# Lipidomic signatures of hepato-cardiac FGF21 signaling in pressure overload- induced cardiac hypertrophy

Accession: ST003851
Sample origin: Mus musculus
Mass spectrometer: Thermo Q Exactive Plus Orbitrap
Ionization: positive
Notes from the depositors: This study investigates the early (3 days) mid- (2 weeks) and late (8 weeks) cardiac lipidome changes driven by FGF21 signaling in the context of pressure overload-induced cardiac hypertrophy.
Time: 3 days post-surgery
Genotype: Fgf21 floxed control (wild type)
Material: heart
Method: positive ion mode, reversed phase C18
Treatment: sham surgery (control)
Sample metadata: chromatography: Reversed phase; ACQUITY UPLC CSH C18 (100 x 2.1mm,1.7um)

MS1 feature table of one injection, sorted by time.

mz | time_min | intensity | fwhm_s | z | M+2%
200.3747 | 9.12 | 1.2e6 | 14 | - | -
652.5125 | 9.12 | 1.1e6 | 11 | - | -
198.2634 | 9.12 | 6.1e5 | 12 | - | -
652.4910 | 9.12 | 4.7e5 | 8 | - | -
793.2816 | 9.12 | 4.5e5 | 7 | - | -
200.4952 | 9.12 | 4.5e5 | 10 | - | -
200.6228 | 9.12 | 3.0e5 | 12 | - | -
200.6206 | 9.12 | 2.7e5 | 10 | - | -
651.5141 | 9.14 | 1.4e6 | 8 | - | -
869.6568 | 9.14 | 6.3e5 | 26 | - | -
652.5025 | 9.14 | 5.6e5 | 12 | - | -
847.6353 | 9.14 | 3.7e5 | 13 | - | -
789.5636 | 9.14 | 2.7e5 | 19 | - | -
865.6392 | 9.14 | 2.2e5 | 20 | - | -
907.6892 | 9.16 | 4.0e5 | 14 | - | -
198.2608 | 9.16 | 3.3e5 | 14 | - | -
226.1198 | 9.16 | 2.4e5 | 20 | - | -
893.6524 | 9.18 | 4.8e5 | 12 | - | -
791.8201 | 9.18 | 4.3e5 | 12 | - | -
579.5340 | 9.18 | 4.3e5 | 13 | - | -
653.5147 | 9.18 | 3.3e5 | 17 | - | -
203.5320 | 9.18 | 2.2e5 | 6 | - | -
651.4984 | 9.19 | 7.1e5 | 9 | - | -
846.6333 | 9.19 | 5.4e5 | 11 | - | -
203.5339 | 9.19 | 3.1e5 | 6 | - | -
205.8605 | 9.19 | 2.1e5 | 9 | - | -
205.9906 | 9.19 | 1.4e5 | 6 | - | -
809.6538 | 9.22 | 1.1e6 | 10 | - | -
784.5886 | 9.22 | 5.2e5 | 15 | - | -
205.8625 | 9.22 | 2.1e5 | 8 | - | -
790.5597 | 9.25 | 1.3e6 | 15 | 1 | -
702.5434 | 9.25 | 1.0e6 | 10 | 1 | -
738.5439 | 9.25 | 5.6e5 | 11 | 1 | -
748.7271 | 9.25 | 3.2e5 | 7 | 1 | -
708.5560 | 9.28 | 1.3e6 | 11 | 1 | 16
776.5597 | 9.28 | 1.1e6 | 11 | 1 | -
771.6100 | 9.28 | 7.9e5 | 24 | - | -
747.7203 | 9.28 | 2.3e5 | 6 | - | -
172.1886 | 9.28 | 1.5e5 | 31 | - | -
329.0042 | 9.28 | 1.4e5 | 12 | - | -
862.6301 | 9.31 | 1.8e6 | 13 | 1 | 14
686.5722 | 9.31 | 5.2e5 | 20 | - | -
764.5235 | 9.31 | 1.9e5 | 13 | - | -
743.5774 | 9.31 | 9.2e4 | 7 | - | -
327.0074 | 9.31 | 8.6e4 | 7 | - | -
330.3358 | 9.31 | 7.2e4 | 14 | - | -
185.9831 | 9.31 | 7.1e4 | 31 | - | -
564.5346 | 9.34 | 1.3e6 | 9 | 1 | 6
858.5965 | 9.34 | 1.1e6 | 11 | 1 | 11
546.5239 | 9.34 | 7.4e5 | 9 | 1 | -
820.5830 | 9.34 | 7.0e5 | 5 | 1 | -
756.5908 | 9.34 | 4.4e5 | 12 | 1 | -
195.1224 | 9.34 | 1.5e5 | 7 | - | -
337.2729 | 9.34 | 1.5e5 | 15 | - | -
586.5227 | 9.34 | 1.4e5 | 7 | - | -
641.5132 | 9.34 | 1.2e5 | 9 | - | -
502.3155 | 9.34 | 1.1e5 | 11 | - | -
318.3148 | 9.34 | 7.4e4 | 13 | - | -
224.1277 | 9.36 | 1.3e6 | 10 | - | -
832.5819 | 9.36 | 8.5e5 | 16 | 1 | -
832.5634 | 9.36 | 3.2e5 | 10 | 1 | -
746.5696 | 9.36 | 1.7e5 | 14 | - | -
162.0758 | 9.36 | 1.5e5 | 12 | - | -
874.5700 | 9.36 | 1.5e5 | 6 | 1 | -
854.6368 | 9.36 | 1.4e5 | 9 | - | -
702.5800 | 9.36 | 1.3e5 | 22 | - | -
799.5457 | 9.36 | 9.9e4 | 6 | - | -
870.5966 | 9.36 | 9.2e4 | 4 | - | -
516.3315 | 9.36 | 7.8e4 | 24 | - | -
764.5591 | 9.37 | 6.3e5 | 9 | 1 | -
895.6751 | 9.37 | 4.0e5 | 25 | - | -
782.6065 | 9.37 | 2.9e5 | 13 | - | -
892.6529 | 9.37 | 1.8e5 | 9 | - | -
772.5251 | 9.37 | 1.1e5 | 15 | - | -
651.6398 | 9.37 | 8.4e4 | 5 | - | -
182.1649 | 9.37 | 8.0e4 | 58 | - | -
458.3470 | 9.37 | 7.5e4 | 7 | - | -
164.1431 | 9.39 | 3.5e5 | 15 | - | -
746.6258 | 9.39 | 2.9e5 | 12 | - | -
629.1164 | 9.39 | 1.3e5 | 10 | - | -
857.5849 | 9.39 | 1.2e5 | 22 | - | -
184.0731 | 9.41 | 1.8e6 | 5 | - | -
608.5246 | 9.41 | 2.4e5 | 11 | 1 | -
728.6040 | 9.41 | 2.1e5 | 9 | 1 | -
729.5627 | 9.41 | 1.6e5 | 8 | - | -
162.1274 | 9.41 | 8.6e4 | 7 | - | -
211.1325 | 9.41 | 7.7e4 | 17 | - | -
169.1697 | 9.42 | 1.2e6 | 9 | - | -
856.5610 | 9.42 | 9.2e4 | 5 | - | -
614.1067 | 9.42 | 9.2e4 | 8 | 3 | -
171.1853 | 9.44 | 1.0e6 | 21 | - | -
856.6840 | 9.44 | 1.8e5 | 12 | - | -
432.2950 | 9.44 | 7.6e4 | 9 | - | -
425.4900 | 9.44 | 7.3e4 | 16 | - | -
748.5854 | 9.45 | 1.9e6 | 19 | 1 | -
749.5303 | 9.45 | 2.0e5 | 23 | - | -
195.1223 | 9.45 | 1.6e5 | 7 | - | -
790.5952 | 9.45 | 1.1e5 | 5 | - | -
877.6600 | 9.45 | 9.9e4 | 5 | - | -
339.2885 | 9.45 | 7.1e4 | 15 | - | -
